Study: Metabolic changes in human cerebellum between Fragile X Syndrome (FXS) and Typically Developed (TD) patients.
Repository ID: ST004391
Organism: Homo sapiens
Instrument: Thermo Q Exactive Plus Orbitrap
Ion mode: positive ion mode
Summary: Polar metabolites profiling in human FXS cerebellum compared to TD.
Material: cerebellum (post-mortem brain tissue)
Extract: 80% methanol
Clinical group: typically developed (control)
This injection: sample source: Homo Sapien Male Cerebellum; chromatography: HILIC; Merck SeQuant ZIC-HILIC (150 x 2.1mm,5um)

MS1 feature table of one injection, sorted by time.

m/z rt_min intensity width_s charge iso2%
91.095 1.69 2.2e4 21 - -
128.071 1.69 2.0e4 15 - -
252.049 1.69 2.0e4 10 - -
112.100 1.69 1.9e4 12 - -
124.087 1.71 4.8e4 16 - -
796.540 1.71 1.8e4 22 - -
288.289 1.71 1.7e4 12 - -
158.081 1.74 3.0e4 111 - -
226.180 1.74 2.9e4 37 - -
110.097 1.74 2.6e4 40 - -
201.160 1.74 2.3e4 22 - -
126.066 1.74 2.1e4 13 - -
296.046 1.74 2.0e4 16 - -
212.105 1.76 4.7e4 41 - -
89.060 1.76 3.7e4 100 - -
113.104 1.76 3.3e4 7 - -
122.086 1.76 3.0e4 9 - -
240.142 1.76 2.9e4 50 - -
180.159 1.76 2.9e4 66 - -
87.056 1.76 2.8e4 64 - -
143.118 1.79 2.5e4 72 - -
377.229 1.79 2.4e4 18 - -
166.123 1.79 2.2e4 48 - -
165.139 1.79 2.1e4 10 - -
209.069 1.79 2.0e4 18 - -
153.091 1.79 2.0e4 15 - -
290.269 1.79 1.9e4 25 - -
160.984 1.81 2.5e4 54 - -
212.164 1.81 2.3e4 19 - -
150.007 1.81 2.1e4 13 - -
172.112 1.83 2.5e4 29 - -
251.054 1.83 1.7e4 7 - -
532.355 1.86 1.3e5 9 1 -
212.086 1.86 6.2e4 132 - -
840.571 1.86 2.7e4 10 - -
790.559 1.88 2.7e5 12 1 47
702.213 1.88 2.3e5 10 1 52
836.543 1.88 2.0e5 12 1 20
776.232 1.88 1.8e5 9 - -
777.232 1.88 1.4e5 7 1 29
788.543 1.88 1.3e5 10 1 -
904.590 1.88 1.1e5 10 1 -
627.534 1.88 9.0e4 9 1 -
762.527 1.88 6.7e4 12 - -
577.519 1.88 4.7e4 9 - -
504.323 1.88 3.4e4 7 - -
582.207 1.88 3.1e4 7 - -
639.611 1.88 2.4e4 28 - -
285.334 1.88 2.0e4 32 - -
628.194 1.91 3.5e5 9 1 35
554.176 1.91 2.9e5 9 1 34
371.101 1.91 2.2e5 10 1 16
445.120 1.91 1.3e5 7 1 -
663.453 1.91 1.2e5 12 - -
480.157 1.91 1.0e5 9 - -
850.250 1.91 9.2e4 9 1 75
536.165 1.91 7.7e4 12 1 -
481.157 1.91 5.6e4 6 - -
149.045 1.91 4.9e4 6 - -
924.269 1.91 4.4e4 6 1 -
508.189 1.91 3.9e4 9 - -
403.298 1.91 3.4e4 47 - -
417.314 1.91 3.3e4 9 - -
164.067 1.91 2.2e4 21 - -
708.513 1.93 2.5e5 13 1 16
463.130 1.93 1.5e5 9 1 21
223.064 1.93 1.4e5 10 - -
389.112 1.93 1.3e5 10 - -
297.082 1.93 1.2e5 9 - -
684.202 1.93 6.5e4 26 1 50
728.558 1.93 5.6e4 12 - -
750.542 1.93 5.3e4 10 - -
190.071 1.93 4.3e4 10 - -
764.522 1.93 3.7e4 9 - -
108.081 1.93 2.5e4 13 - -
146.980 1.96 2.6e5 6 - -
782.569 1.96 1.3e5 13 1 -
806.569 1.96 1.1e5 12 1 -
680.480 1.96 9.7e4 13 1 -
610.184 1.96 9.6e4 15 1 40
776.558 1.96 8.8e4 15 1 -
430.243 1.96 7.7e4 7 - -
768.553 1.96 5.9e4 13 - -
342.300 1.96 5.7e4 9 - -
702.542 1.96 4.6e4 9 - -
748.526 1.96 4.5e4 7 - -
752.557 1.96 4.3e4 10 - -
300.200 1.96 4.3e4 12 - -
416.228 1.98 2.4e5 9 1 -
293.191 1.98 1.4e5 10 2 -
810.600 1.98 7.4e4 13 1 -
505.411 1.98 6.0e4 9 - -
314.269 1.98 5.9e4 16 - -
463.328 1.98 5.7e4 6 - -
297.242 1.98 4.9e4 12 - -
647.458 1.98 4.7e4 16 - -
834.599 1.98 4.3e4 10 - -
212.118 1.98 3.8e4 79 - -
575.255 1.98 3.6e4 6 - -
98.321 1.98 3.3e4 6 - -
826.536 1.98 3.1e4 7 - -
460.269 2.01 3.3e5 10 1 -
415.211 2.01 2.2e5 10 1 -
432.238 2.01 1.7e5 10 1 -
283.169 2.01 1.0e5 6 - -
338.341 2.01 6.0e4 9 - -
758.569 2.01 4.9e4 13 - -
810.680 2.01 4.9e4 31 1 -
734.569 2.03 3.3e5 15 1 14
703.574 2.03 9.3e4 16 1 -
788.616 2.03 9.2e4 15 1 -
442.337 2.03 9.2e4 7 - -
177.055 2.03 8.0e4 9 - -
732.554 2.03 7.5e4 12 - -
786.601 2.03 6.6e4 13 1 -
333.201 2.03 5.9e4 6 - -
223.096 2.03 4.8e4 6 - -
784.581 2.03 4.3e4 9 - -
225.185 2.03 3.9e4 12 - -
84.509 2.03 3.3e4 10 - -
243.183 2.05 1.4e5 10 - -
530.391 2.05 1.2e5 9 - -
241.180 2.05 4.4e4 31 - -
570.282 2.05 4.1e4 6 - -
186.185 2.05 3.9e4 38 - -
376.234 2.05 3.9e4 10 - -
398.290 2.05 3.0e4 7 - -
213.148 2.05 2.9e4 22 - -
190.050 2.05 2.8e4 67 - -
832.239 2.05 2.6e4 7 - -
731.606 2.08 3.2e5 20 1 10
404.207 2.08 2.1e5 9 - -
376.175 2.08 2.0e5 9 - -
359.149 2.08 1.1e5 9 - -
384.295 2.08 1.0e5 7 - -
392.264 2.08 9.0e4 12 - -
485.333 2.08 8.4e4 10 - -
526.314 2.08 7.7e4 10 - -
225.148 2.08 6.6e4 10 - -
346.222 2.08 5.8e4 13 - -
219.174 2.08 5.6e4 25 - -
406.280 2.08 5.1e4 9 - -
601.334 2.08 4.6e4 7 - -
466.301 2.08 4.4e4 12 - -
362.217 2.08 4.3e4 12 - -
450.306 2.08 4.0e4 7 - -
378.248 2.08 3.1e4 13 - -
83.061 2.10 3.4e5 56 - -
172.170 2.10 2.3e5 9 - -
348.238 2.10 1.2e5 10 - -
98.985 2.10 9.5e4 10 - -
155.047 2.10 8.5e4 9 - -
408.259 2.10 8.0e4 12 - -
228.196 2.10 7.9e4 22 - -
302.196 2.10 7.8e4 10 - -
332.207 2.10 7.0e4 15 - -
274.165 2.10 6.7e4 10 - -
583.324 2.10 6.4e4 12 - -
524.298 2.10 6.3e4 9 - -
239.164 2.10 6.2e4 7 - -
123.117 2.10 5.2e4 20 - -
288.180 2.10 4.9e4 22 - -
192.138 2.10 4.7e4 19 - -
466.329 2.10 4.4e4 9 - -
318.227 2.10 4.3e4 10 - -
414.285 2.10 4.0e4 13 - -
420.259 2.10 4.0e4 9 - -
253.180 2.10 3.4e4 12 - -
438.270 2.10 3.1e4 6 - -
332.243 2.10 3.1e4 12 - -
563.228 2.13 2.2e5 9 1 -
309.227 2.13 2.1e5 9 - -
123.081 2.13 1.7e5 9 - -
331.205 2.13 1.5e5 9 - -
482.324 2.13 1.0e5 12 - -
174.131 2.13 9.8e4 6 - -
249.144 2.13 8.2e4 6 - -
109.101 2.13 8.1e4 18 - -
420.201 2.13 8.1e4 9 - -
195.138 2.13 7.5e4 15 - -
422.275 2.13 7.1e4 12 - -
211.133 2.13 6.8e4 12 - -
326.253 2.13 6.5e4 6 - -
121.101 2.13 6.2e4 18 - -
236.141 2.13 6.2e4 6 - -
153.091 2.13 5.6e4 16 - -
350.217 2.13 5.5e4 15 - -
167.107 2.13 5.4e4 13 - -
125.096 2.13 5.1e4 25 - -
214.180 2.13 4.8e4 40 - -
360.238 2.13 4.6e4 10 - -
320.243 2.13 4.5e4 6 - -
179.107 2.13 4.3e4 15 - -
244.118 2.13 4.3e4 6 - -
99.081 2.13 3.8e4 15 - -
304.175 2.13 3.7e4 45 - -
133.101 2.13 2.8e4 16 - -
211.169 2.13 2.7e4 13 - -
320.207 2.15 1.1e5 13 - -
272.131 2.15 8.8e4 6 - -
